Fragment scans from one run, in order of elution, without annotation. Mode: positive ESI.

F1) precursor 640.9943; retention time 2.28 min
m/z 253.0868:24, 263.0471:20, 300.0854:17, 308.0925:18, 326.0553:19, 340.1462:17, 353.0801:25, 363.9560:18, 368.9842:17, 373.0018:18, 377.1010:17, 386.0672:19, 477.9972:21, 505.6153:17, 523.5149:19, 538.0153:29, 567.0006:19, 602.0302:31, 610.0877:19, 621.9119:19, 623.0280:22, 641.0021:100

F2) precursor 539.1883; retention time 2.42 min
m/z 97.0368:6, 163.0626:6, 175.0277:9, 181.0002:5, 209.1032:6, 227.1000:5, 275.0912:5, 294.1176:6, 301.0693:6, 376.8155:4, 381.0624:5, 385.1477:5, 415.1617:6, 441.9747:5, 448.6564:5, 451.4735:5, 459.0971:5, 494.1351:4, 528.2198:7, 537.1620:5, 537.1948:5, 539.1926:100

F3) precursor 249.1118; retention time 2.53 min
m/z 93.0710:7, 95.0484:9, 105.0700:8, 119.0822:8, 129.0675:8, 139.0477:9, 146.0741:8, 147.0471:7, 147.1130:7, 161.0607:9, 169.0759:8, 171.0735:12, 184.0883:8, 187.0811:8, 188.9952:9, 189.0559:8, 189.0894:12, 193.0862:10, 204.0818:11, 231.0765:10, 243.9421:8, 249.1138:100

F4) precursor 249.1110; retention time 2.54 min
m/z 131.0450:6, 147.0329:8, 157.0657:6, 158.0756:6, 173.0545:8, 181.0804:5, 186.0303:6, 187.0766:6, 189.0455:9, 189.9776:7, 191.0542:7, 201.0566:9, 204.0755:9, 205.0923:6, 217.0879:10, 222.9816:6, 227.0982:7, 235.0652:7, 235.0946:6, 244.1522:8, 247.1574:6, 249.1133:100

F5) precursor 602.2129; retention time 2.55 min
m/z 153.0602:17, 159.0792:17, 161.1084:16, 210.0553:15, 229.0181:17, 239.0615:13, 243.0043:27, 243.1666:14, 249.1092:100, 251.1297:31, 256.0650:19, 267.1230:36, 271.2885:14, 296.0859:15, 321.0835:17, 349.1316:16, 374.0545:15, 396.0846:19, 485.1832:16, 595.7468:18, 599.3884:14, 602.2094:52

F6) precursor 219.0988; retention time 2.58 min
m/z 130.0805:9, 131.0465:10, 149.0609:6, 152.9972:11, 155.0008:6, 157.0628:7, 159.0420:6, 159.0813:15, 168.0558:12, 171.0263:11, 172.0492:7, 183.0978:9, 189.0828:10, 201.0850:7, 212.9579:7, 215.0230:8, 219.1007:100

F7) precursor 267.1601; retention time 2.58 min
m/z 107.0442:5, 113.0541:4, 129.0745:4, 131.0863:9, 157.0682:3, 165.0897:4, 172.0480:3, 180.9431:4, 190.0850:3, 197.0945:5, 201.0508:5, 223.1426:5, 231.1551:6, 234.0900:4, 235.0837:4, 239.1340:3, 249.1119:27, 250.1091:6, 259.0468:4, 263.0376:4, 265.1090:6, 267.1569:100

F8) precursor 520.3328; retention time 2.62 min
m/z 89.0618:16, 133.0835:19, 177.0749:22, 181.0819:16, 219.1038:36, 221.1323:21, 264.0419:34, 267.1499:23, 282.1065:21, 303.0991:17, 307.1203:16, 337.9739:18, 345.0705:20, 351.0807:16, 353.2067:17, 373.0589:16, 378.9869:18, 413.0389:23, 439.1548:17, 493.0296:18, 503.3082:100, 520.3252:64

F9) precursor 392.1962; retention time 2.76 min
m/z 148.0921:8, 173.0712:6, 173.0915:9, 223.1142:8, 225.0957:6, 239.8909:7, 256.1771:7, 260.1492:100, 261.1546:19, 262.0752:8, 277.9055:7, 304.0755:7, 304.8506:6, 305.0967:9, 311.0987:8, 313.0760:7, 317.9944:7, 355.1205:6, 369.0644:7, 375.0768:6, 377.1644:8, 390.1527:7

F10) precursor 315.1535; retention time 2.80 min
m/z 83.0488:10, 98.9738:10, 101.0536:9, 113.0590:7, 120.0781:8, 128.0658:7, 133.0817:9, 149.0556:11, 151.0390:12, 161.0617:15, 165.0916:7, 176.9944:8, 177.1036:9, 191.1088:10, 210.0617:9, 259.0924:9, 261.0129:8, 293.0797:13, 293.1450:7, 295.0078:9, 307.1552:8, 315.1557:100

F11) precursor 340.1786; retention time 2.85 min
m/z 143.0630:6, 159.0031:8, 169.0400:5, 176.0719:7, 184.0513:4, 188.1010:6, 192.0113:4, 192.9214:5, 206.0094:5, 208.9729:5, 209.0646:7, 211.0431:8, 223.1261:5, 226.1543:5, 236.0837:10, 267.1595:13, 286.0418:4, 335.8852:5, 337.1617:8, 338.1647:9, 340.1771:100

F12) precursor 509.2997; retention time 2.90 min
m/z 144.0784:10, 153.0536:7, 163.0800:12, 167.0331:7, 206.0786:8, 211.0290:9, 217.0756:7, 245.0690:10, 328.1735:7, 342.9854:7, 356.0413:8, 373.1888:9, 395.0675:7, 398.1764:8, 415.1615:7, 428.2326:10, 447.1187:8, 453.2788:8, 472.5526:7, 507.1895:7, 507.2582:8, 509.2946:100

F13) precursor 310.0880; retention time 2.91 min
m/z 97.0254:20, 99.0463:21, 112.0734:17, 127.0363:22, 127.1348:28, 150.0352:35, 151.0316:19, 151.0747:21, 168.0745:20, 180.0727:24, 197.0845:21, 215.0199:19, 223.0359:20, 242.0110:19, 262.0706:32, 263.0750:35, 265.0711:23, 286.8507:20, 297.0565:20, 301.0619:18, 308.1498:64, 310.0867:100

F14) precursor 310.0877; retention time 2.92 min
m/z 127.1109:50, 128.9874:41, 141.9916:50, 142.9993:41, 147.9429:74, 154.0262:41, 178.9759:52, 181.0831:55, 187.1457:41, 189.1067:52, 196.0494:52, 201.1281:45, 216.0520:40, 217.0797:47, 219.8690:43, 223.0031:38, 227.0585:62, 263.0730:97, 282.0920:43, 293.1561:45, 308.1539:100, 310.0865:38

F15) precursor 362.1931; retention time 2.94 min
m/z 89.0582:8, 98.9717:6, 119.0512:8, 122.0642:10, 137.0737:7, 161.0576:7, 162.0724:5, 200.9860:7, 209.0904:7, 224.0573:6, 263.0755:5, 271.0914:6, 284.1328:5, 290.0894:9, 307.1523:5, 316.0930:9, 327.1710:7, 339.2222:5, 345.1577:6, 351.6998:5, 360.1914:10, 362.1909:100

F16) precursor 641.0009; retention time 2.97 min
m/z 150.9700:30, 267.1559:34, 283.9300:29, 289.0730:55, 302.9424:29, 310.1625:35, 327.1045:29, 332.1234:29, 343.0160:36, 367.0486:29, 390.0842:34, 395.0179:33, 411.9349:34, 416.1030:34, 514.9551:29, 535.1279:31, 536.5833:33, 550.1637:36, 566.1205:33, 602.0169:60, 622.0144:41, 641.0059:100

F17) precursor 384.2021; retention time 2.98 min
m/z 109.0976:3, 119.0887:3, 156.0719:3, 156.1380:3, 173.0964:2, 181.0778:4, 198.9818:2, 243.1753:4, 245.1235:2, 249.0640:3, 250.1302:2, 251.0832:3, 263.0091:3, 269.0946:3, 341.1342:3, 349.0930:3, 353.1022:3, 371.0377:2, 377.1180:3, 381.6931:3, 382.2331:4, 384.2040:100

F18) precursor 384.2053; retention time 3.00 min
m/z 84.0403:6, 87.0422:4, 97.8873:4, 123.0522:5, 147.0036:4, 178.1196:5, 188.1030:5, 198.0771:4, 199.0992:4, 218.0778:5, 259.0655:4, 266.9981:6, 276.0770:4, 288.9138:4, 296.9466:6, 301.0134:5, 301.0917:4, 346.2035:6, 347.2303:5, 352.1246:4, 382.1902:7, 384.2018:100

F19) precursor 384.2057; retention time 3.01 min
m/z 84.0084:4, 97.0327:5, 133.0871:4, 172.0743:4, 176.1131:3, 177.1074:4, 198.9564:3, 205.1441:5, 211.0475:4, 301.1189:4, 313.1309:4, 316.1390:4, 319.1028:4, 325.1511:5, 343.0989:4, 347.0148:5, 349.2389:6, 369.1047:4, 372.0926:4, 376.7046:4, 382.1291:3, 384.2034:100

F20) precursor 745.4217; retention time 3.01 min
m/z 209.0356:8, 221.0099:7, 273.0979:8, 274.0291:7, 328.0950:6, 335.0948:7, 336.1903:10, 337.9821:8, 339.9743:9, 399.1390:8, 431.1577:7, 467.9104:11, 481.0819:7, 508.1538:10, 542.0422:12, 551.1633:9, 573.7625:10, 650.5950:10, 668.1824:7, 690.1616:7, 729.3384:8, 745.4225:100

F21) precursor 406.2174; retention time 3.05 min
m/z 89.0620:9, 153.0872:6, 177.0164:5, 196.1183:11, 201.0546:5, 231.1546:4, 234.1502:6, 239.0831:5, 251.1377:4, 254.1445:7, 293.1713:6, 316.0772:5, 331.0757:4, 349.0521:5, 349.1606:7, 357.1425:7, 361.1612:4, 365.0081:4, 395.1159:5, 395.7302:5, 403.7086:6, 406.2176:100

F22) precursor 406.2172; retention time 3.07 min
m/z 133.0878:17, 161.1046:10, 166.0897:7, 169.0652:7, 171.0094:9, 181.0520:8, 188.1074:17, 189.0442:8, 207.0474:7, 225.0703:9, 227.0659:11, 233.0221:10, 235.0238:9, 251.0776:6, 259.1329:10, 327.1677:8, 389.1892:8, 403.2102:6, 403.7254:6, 404.1470:7, 404.7109:19, 406.2161:100

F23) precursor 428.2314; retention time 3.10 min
m/z 89.0589:14, 133.0812:11, 137.0950:9, 181.0480:18, 182.0481:7, 190.0947:7, 195.1268:7, 232.1539:8, 264.1289:8, 272.0984:11, 277.0084:7, 294.1796:7, 299.1263:7, 308.1674:8, 316.1185:8, 328.0922:7, 391.2141:7, 414.0128:9, 417.7306:7, 425.7198:19, 426.2179:17, 428.2296:100

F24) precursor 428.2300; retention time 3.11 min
m/z 120.0786:5, 123.0776:7, 125.0951:5, 131.9760:5, 147.1195:5, 149.0612:5, 175.1033:6, 186.1670:5, 200.1232:5, 231.0974:6, 253.1232:6, 261.8952:4, 263.0798:4, 305.0842:7, 317.0735:4, 357.0038:4, 368.1605:5, 383.1722:6, 409.0940:4, 425.7214:8, 426.2263:5, 428.2315:100

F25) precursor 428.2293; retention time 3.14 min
m/z 89.0588:10, 102.0678:7, 124.0793:9, 125.0946:3, 133.0830:13, 144.0775:8, 155.1015:3, 177.1104:10, 210.1176:3, 217.0751:3, 229.1717:3, 239.1527:3, 253.1072:5, 279.0327:3, 319.9920:3, 348.1172:5, 383.1860:4, 384.1436:3, 425.2310:3, 425.7283:6, 426.2170:8, 428.2306:100

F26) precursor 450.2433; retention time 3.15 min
m/z 133.0853:7, 166.0846:3, 183.0608:3, 189.0416:6, 206.0983:5, 206.9282:3, 229.0269:3, 234.1139:3, 251.1594:3, 257.2499:3, 260.1341:4, 305.1642:3, 363.6689:3, 368.1119:5, 437.0083:3, 439.2491:7, 439.7534:5, 441.2875:5, 447.2881:3, 447.7350:12, 448.2510:12, 450.2445:100

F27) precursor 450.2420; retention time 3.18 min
m/z 133.0834:8, 147.0752:8, 167.0651:7, 174.0071:8, 187.1100:8, 233.0148:7, 233.0710:8, 242.0994:7, 249.1100:7, 251.1630:11, 271.0450:7, 293.0142:7, 335.1956:7, 365.0865:8, 370.0206:7, 370.1309:7, 378.9489:7, 379.1897:10, 425.1009:9, 440.0013:7, 447.7372:7, 450.2420:100

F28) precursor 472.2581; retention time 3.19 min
m/z 102.0658:7, 147.0994:6, 197.1307:4, 199.1217:5, 210.1168:10, 223.0706:4, 249.1606:5, 279.1134:6, 292.0948:5, 325.1079:4, 339.0868:4, 345.2332:4, 429.1320:5, 435.2104:4, 451.5092:5, 454.7521:4, 461.2630:5, 469.2386:5, 469.7554:10, 470.1790:5, 470.2770:6, 472.2539:100

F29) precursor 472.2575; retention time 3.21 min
m/z 89.0610:4, 133.0869:7, 144.0758:7, 178.0530:3, 188.1052:10, 217.1268:3, 250.9930:5, 260.0741:7, 279.0898:4, 291.1509:3, 303.0411:3, 315.1058:3, 371.0983:4, 380.9762:3, 403.1164:3, 411.1402:8, 413.0523:4, 417.1920:4, 469.2575:11, 470.2569:6, 470.7520:4, 472.2562:100

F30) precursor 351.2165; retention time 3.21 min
m/z 86.0985:11, 153.1016:5, 173.0043:6, 177.0480:8, 217.1027:7, 231.0086:5, 244.9171:5, 247.1310:6, 247.9519:7, 249.0253:5, 255.0578:6, 260.0095:5, 265.1338:5, 267.9514:7, 287.9582:7, 293.1759:7, 311.9338:5, 318.9369:6, 333.1657:6, 342.9764:5, 349.2037:9, 351.2131:100

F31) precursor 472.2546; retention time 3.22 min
m/z 166.0849:15, 177.0048:6, 178.8879:8, 180.0530:6, 185.0465:5, 189.0357:5, 196.0748:6, 219.1031:6, 244.9693:6, 252.9302:6, 268.8555:6, 277.9738:8, 334.1692:6, 341.1209:6, 397.3016:5, 431.2490:5, 435.7240:10, 453.2087:5, 461.2575:5, 469.2546:8, 469.7721:8, 472.2557:100

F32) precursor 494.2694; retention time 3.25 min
m/z 133.0832:8, 178.0967:4, 188.1043:5, 231.9692:5, 232.1283:8, 239.0259:6, 249.0420:6, 265.1490:7, 305.9803:6, 320.1805:4, 328.2967:4, 375.1659:5, 395.2005:4, 401.0125:5, 416.0740:5, 438.0911:4, 457.2576:5, 483.2777:5, 491.2609:13, 491.7552:9, 491.7849:7, 494.2697:100

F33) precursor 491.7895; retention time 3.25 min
m/z 89.0574:100, 124.0799:36, 204.0811:23, 229.0707:27, 232.1279:37, 233.0739:36, 240.0640:36, 254.1397:43, 288.1601:31, 299.2494:31, 303.1037:28, 310.1695:26, 318.0846:24, 361.2390:30, 371.1032:38, 412.0140:30, 423.6641:29, 436.1319:40, 453.5560:27, 459.5572:40, 483.2679:27, 490.1863:29

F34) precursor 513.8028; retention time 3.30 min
m/z 89.0577:37, 144.0747:41, 147.9746:31, 166.0807:44, 177.1140:34, 210.1140:56, 214.9551:32, 217.0376:35, 218.0935:35, 242.1604:32, 246.8771:32, 255.0912:37, 265.1748:32, 299.0070:34, 335.1086:35, 433.1044:43, 437.4911:32, 440.4004:38, 444.1604:34, 462.5332:38, 505.2818:100, 511.2448:41

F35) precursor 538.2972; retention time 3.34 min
m/z 89.0566:5, 167.0334:6, 177.1011:5, 188.1073:9, 247.0494:5, 254.1291:7, 278.0992:6, 279.1456:5, 292.1234:5, 297.1561:5, 304.0989:6, 306.3207:5, 334.0636:5, 361.0519:5, 434.9946:6, 477.0023:7, 526.5729:6, 535.2490:5, 535.3036:8, 535.7888:11, 536.2875:8, 538.2928:100

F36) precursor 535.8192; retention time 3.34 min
m/z 231.1227:50, 239.0580:48, 247.9295:46, 253.0384:78, 258.0263:48, 267.0093:44, 284.1405:70, 295.0245:48, 307.1509:44, 359.0959:62, 361.1584:56, 371.2668:44, 427.1863:50, 433.2979:64, 448.0643:56, 511.0829:56, 521.2278:46, 527.3096:64, 527.5932:78, 527.7999:84, 529.4244:100, 533.2697:58

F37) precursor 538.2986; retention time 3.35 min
m/z 133.0810:10, 177.1092:8, 188.1010:7, 199.1256:11, 224.0670:9, 273.0376:8, 281.0380:6, 284.9804:8, 296.9897:7, 307.0530:7, 318.1090:6, 372.0384:6, 416.1046:8, 431.3254:8, 455.2307:6, 456.9875:7, 458.6529:6, 499.0102:6, 517.0120:6, 535.2873:9, 535.6085:6, 538.2922:100

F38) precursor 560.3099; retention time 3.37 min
m/z 125.0952:5, 133.0835:15, 138.0757:5, 171.1258:7, 187.0941:5, 238.0209:5, 263.0320:5, 283.0893:5, 311.0282:5, 324.0805:6, 335.1145:6, 359.9680:6, 391.0547:5, 407.2046:5, 408.1189:6, 438.6597:5, 449.1273:5, 548.2070:5, 549.8235:8, 557.7943:6, 558.3021:7, 560.3096:100

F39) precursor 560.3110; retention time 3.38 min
m/z 153.0689:5, 161.0632:7, 172.9036:7, 181.0493:13, 190.9107:7, 197.0975:7, 225.0794:7, 254.0234:8, 255.1188:5, 312.1420:6, 312.1955:5, 340.9151:6, 349.2165:6, 390.0934:6, 393.1314:6, 437.1605:6, 466.0905:5, 497.9892:6, 550.2614:10, 557.3183:11, 557.8410:5, 560.3115:100

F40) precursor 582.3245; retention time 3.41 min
m/z 102.0678:4, 144.0740:4, 184.0699:10, 210.1153:5, 321.0537:4, 340.1378:4, 341.0271:7, 351.9759:4, 360.6846:5, 387.1858:5, 459.0446:4, 468.6560:5, 478.2357:5, 490.0867:5, 493.4085:4, 508.1035:8, 558.0231:6, 567.7979:5, 579.2233:8, 579.3235:6, 579.8605:5, 582.3229:100

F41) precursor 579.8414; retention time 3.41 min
m/z 144.0778:35, 151.0752:49, 172.0721:48, 201.1219:35, 243.1357:52, 320.6964:51, 340.1052:39, 346.0776:38, 353.1289:42, 357.9520:41, 410.0064:42, 424.9712:37, 441.1020:49, 442.1626:35, 479.5152:35, 523.0916:42, 547.0684:54, 549.3138:42, 551.2709:41, 571.3245:39, 572.7005:37, 579.8468:100

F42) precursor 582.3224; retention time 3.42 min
m/z 101.0348:8, 151.0361:7, 184.0718:13, 231.0515:7, 246.9148:7, 249.0224:8, 261.9596:7, 285.0214:7, 285.0908:7, 340.1200:9, 347.2058:9, 371.1304:8, 446.0062:10, 480.2063:8, 499.2922:7, 539.3693:7, 558.0113:13, 579.2870:8, 579.3257:12, 579.8115:14, 580.2780:7, 582.3228:100

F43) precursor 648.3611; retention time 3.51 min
m/z 89.0579:13, 210.1171:11, 229.0873:9, 245.0404:12, 350.9848:9, 396.8286:11, 423.1818:10, 428.9634:10, 456.0360:9, 479.2784:10, 490.4205:9, 511.9345:11, 518.4352:12, 551.2045:10, 560.6213:9, 604.2364:10, 607.0290:11, 645.0201:17, 645.3452:12, 645.8853:12, 646.0190:13, 648.3580:100

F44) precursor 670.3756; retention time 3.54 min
m/z 124.9987:9, 189.0158:9, 191.0759:12, 195.0665:9, 210.1102:8, 249.1398:10, 266.1701:9, 267.9888:11, 319.0736:9, 359.3550:14, 402.0896:9, 494.9914:8, 519.2078:10, 637.2130:9, 641.0142:9, 645.0329:9, 659.3987:13, 666.9993:11, 667.8971:32, 668.2349:9, 668.4090:21, 670.3715:100

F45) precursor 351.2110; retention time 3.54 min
m/z 93.0355:6, 109.0635:4, 153.0214:6, 177.0557:4, 181.0509:5, 190.0880:6, 192.8845:5, 201.1005:6, 227.0343:6, 233.0656:5, 237.0727:6, 238.0868:6, 254.0368:5, 268.8842:5, 287.0003:5, 298.2309:6, 304.1516:5, 306.1786:6, 308.9893:6, 348.9932:6, 349.1933:28, 351.2135:100

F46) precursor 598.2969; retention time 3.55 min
m/z 96.0446:8, 125.0007:8, 175.0782:7, 184.0736:81, 185.0753:7, 186.0714:6, 260.0880:8, 267.1348:6, 299.1801:7, 354.1057:10, 408.1844:6, 468.1378:8, 482.2267:8, 513.5824:6, 535.7243:7, 557.6900:8, 559.1048:8, 561.3278:8, 595.3513:18, 596.3200:23, 596.3774:14, 598.3036:100

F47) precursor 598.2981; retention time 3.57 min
m/z 125.0014:13, 125.9905:6, 133.0875:6, 184.0734:50, 185.0727:7, 195.1017:8, 209.0901:7, 224.1421:6, 226.1548:7, 276.0899:7, 292.9510:7, 351.0309:7, 361.1814:8, 422.0443:9, 425.1388:7, 467.2656:6, 506.6041:9, 552.8080:9, 564.0782:7, 595.3533:14, 596.3220:7, 598.2990:100

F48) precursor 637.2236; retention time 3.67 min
m/z 128.0355:8, 209.0715:9, 259.0360:12, 355.9746:10, 359.0882:8, 365.1940:10, 405.0768:10, 424.9165:8, 426.1178:9, 429.0126:11, 440.1489:16, 441.1517:10, 455.9870:10, 498.5783:10, 558.0594:17, 575.6257:10, 602.0222:20, 622.0007:10, 629.1619:10, 635.2087:10, 635.3088:15, 637.2290:100

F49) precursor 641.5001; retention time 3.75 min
m/z 151.0729:63, 155.1026:65, 167.0076:47, 189.9114:51, 248.0244:69, 262.0373:51, 297.1078:61, 311.0414:51, 333.0571:53, 351.1089:49, 385.0130:71, 438.4297:65, 455.9805:51, 472.2122:65, 502.1560:51, 558.0792:55, 589.9537:53, 602.0020:65, 622.0190:59, 639.3492:90, 639.4013:100, 641.4995:88

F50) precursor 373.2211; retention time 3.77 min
m/z 120.9754:44, 170.9649:44, 198.0921:51, 201.0570:49, 231.9430:51, 247.9140:63, 247.9388:76, 263.9019:62, 296.9947:46, 298.9793:44, 301.0067:51, 347.7195:52, 348.7115:54, 349.0013:100, 353.1476:48, 355.1852:46, 357.9795:71, 358.0095:56, 359.9944:63, 371.1444:44, 371.1748:71, 373.2248:87

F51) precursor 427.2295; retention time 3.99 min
m/z 117.0909:8, 133.0927:8, 145.0859:10, 163.1117:9, 171.1179:8, 181.0490:8, 185.0807:8, 211.0966:18, 241.0172:12, 267.0439:13, 314.1188:8, 322.1097:8, 329.2292:9, 346.2146:8, 353.0576:13, 374.9982:8, 376.3940:9, 407.9287:9, 411.1468:9, 413.2212:9, 425.1568:15, 427.2327:100

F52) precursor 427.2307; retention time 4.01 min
m/z 111.0375:11, 125.0584:6, 133.0035:6, 159.0560:6, 160.9265:10, 163.0715:6, 163.9731:9, 175.1458:6, 191.0198:7, 219.1367:9, 227.0550:7, 258.1530:7, 262.9891:7, 269.3378:6, 278.1139:7, 345.0023:9, 380.2267:8, 399.2086:10, 407.1839:6, 411.2807:9, 425.2099:10, 427.2325:100

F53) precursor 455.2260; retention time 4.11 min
m/z 87.0447:6, 133.0967:6, 137.0204:6, 193.0749:6, 211.0944:9, 221.1521:9, 267.1142:6, 291.1477:6, 326.1250:7, 333.2097:5, 357.2179:6, 379.0567:5, 391.6557:5, 394.2086:8, 402.1018:5, 417.1654:8, 434.4841:7, 437.8837:7, 447.1987:7, 452.2823:5, 453.2134:14, 455.2211:100

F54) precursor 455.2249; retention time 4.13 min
m/z 102.0639:5, 169.0715:3, 172.9526:5, 213.1640:4, 225.0200:4, 237.0948:3, 245.0646:4, 246.9901:4, 256.0898:4, 267.1178:4, 268.9577:4, 289.9428:4, 298.1111:4, 299.1241:4, 331.0997:5, 365.8317:4, 426.8842:4, 436.0496:5, 446.7855:4, 453.2114:10, 453.2608:5, 455.2283:100

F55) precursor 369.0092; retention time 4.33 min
m/z 100.9731:86, 101.0586:86, 133.0430:91, 140.9229:66, 158.1290:66, 161.0835:80, 163.0281:66, 182.0586:74, 183.9574:89, 211.0815:69, 225.1783:97, 235.1353:66, 260.0832:89, 265.0759:71, 279.2213:80, 300.1567:91, 319.6942:80, 321.1027:71, 333.1346:100, 339.0045:83, 348.0086:74, 349.0032:74

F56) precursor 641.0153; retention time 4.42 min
m/z 116.0780:84, 209.1440:49, 261.0491:56, 302.9821:58, 304.9890:53, 311.1628:63, 321.0118:44, 347.1983:44, 366.9888:72, 485.7092:49, 517.0806:54, 537.1660:54, 545.2590:60, 552.9802:44, 582.3669:46, 597.0078:58, 602.0198:89, 603.0306:44, 604.4076:47, 638.3855:100, 638.7287:58, 641.0068:100

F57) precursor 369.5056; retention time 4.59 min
m/z 153.0249:44, 159.0217:40, 167.0013:44, 211.1534:56, 227.9659:38, 247.9099:78, 247.9388:55, 248.9063:45, 266.7111:62, 287.0032:44, 306.9273:55, 308.9787:40, 311.0314:47, 330.1931:44, 331.1986:55, 342.7221:58, 348.0071:100, 348.3741:42, 348.9999:49, 357.9481:40, 360.0058:49, 367.2075:95

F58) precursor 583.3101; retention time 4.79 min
m/z 80.0522:9, 86.0956:9, 147.1264:9, 165.9434:8, 225.9957:8, 238.0074:8, 286.1692:8, 353.2016:8, 373.2223:9, 494.0338:13, 512.7874:9, 513.2093:8, 516.0817:10, 530.0738:12, 533.1136:10, 535.5749:8, 546.8489:12, 553.3403:9, 572.8155:9, 581.2343:11, 581.3430:15, 583.3072:100

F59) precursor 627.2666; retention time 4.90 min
m/z 131.0142:9, 135.0425:8, 177.0142:9, 213.1156:9, 227.1277:10, 245.0743:12, 247.2816:12, 259.1567:12, 309.0888:8, 353.1394:9, 370.0040:9, 439.1669:22, 560.8050:8, 565.3201:9, 575.1216:9, 606.0934:10, 623.0263:20, 624.0347:100, 625.0412:32, 625.3326:10, 625.4028:8, 627.2723:50

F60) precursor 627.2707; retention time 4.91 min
m/z 155.0986:9, 229.9229:9, 231.0490:12, 245.0654:13, 246.9168:9, 267.1710:9, 267.9576:10, 302.0972:9, 313.1377:10, 353.9594:16, 393.9608:13, 439.1676:20, 441.2633:11, 457.1554:10, 478.9948:9, 479.9957:9, 607.3066:11, 623.0414:11, 624.0335:100, 625.0362:36, 625.3178:13, 627.2704:28

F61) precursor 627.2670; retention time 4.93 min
m/z 186.9639:9, 245.9358:11, 271.0801:9, 271.9396:8, 287.9549:10, 304.2365:9, 331.1318:8, 393.9734:8, 411.7878:8, 414.9772:12, 416.9647:8, 441.2172:9, 479.0094:10, 479.9952:8, 496.0157:8, 529.6042:9, 542.0076:14, 593.3180:9, 624.0314:100, 625.0434:18, 625.2718:8, 627.2692:10

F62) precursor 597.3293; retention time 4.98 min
m/z 143.0958:5, 151.0756:5, 165.1045:4, 166.0882:5, 184.0753:5, 196.1411:4, 221.1312:4, 247.0549:4, 248.9110:4, 300.9312:6, 329.0023:4, 330.0712:4, 359.0437:4, 409.2237:20, 410.9265:5, 522.6339:7, 537.0121:5, 562.0524:4, 582.5804:4, 594.7904:5, 595.3502:4, 597.3237:100

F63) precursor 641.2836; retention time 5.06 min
m/z 125.0964:12, 133.0847:25, 174.0791:8, 179.0580:10, 220.0880:11, 227.1206:23, 228.1340:14, 249.1395:10, 263.0704:15, 294.1353:8, 352.0244:8, 415.1579:10, 432.2489:11, 453.1819:15, 454.1902:17, 457.1669:8, 471.1977:34, 472.1929:9, 498.0220:9, 595.5400:9, 625.3020:13, 641.2854:100
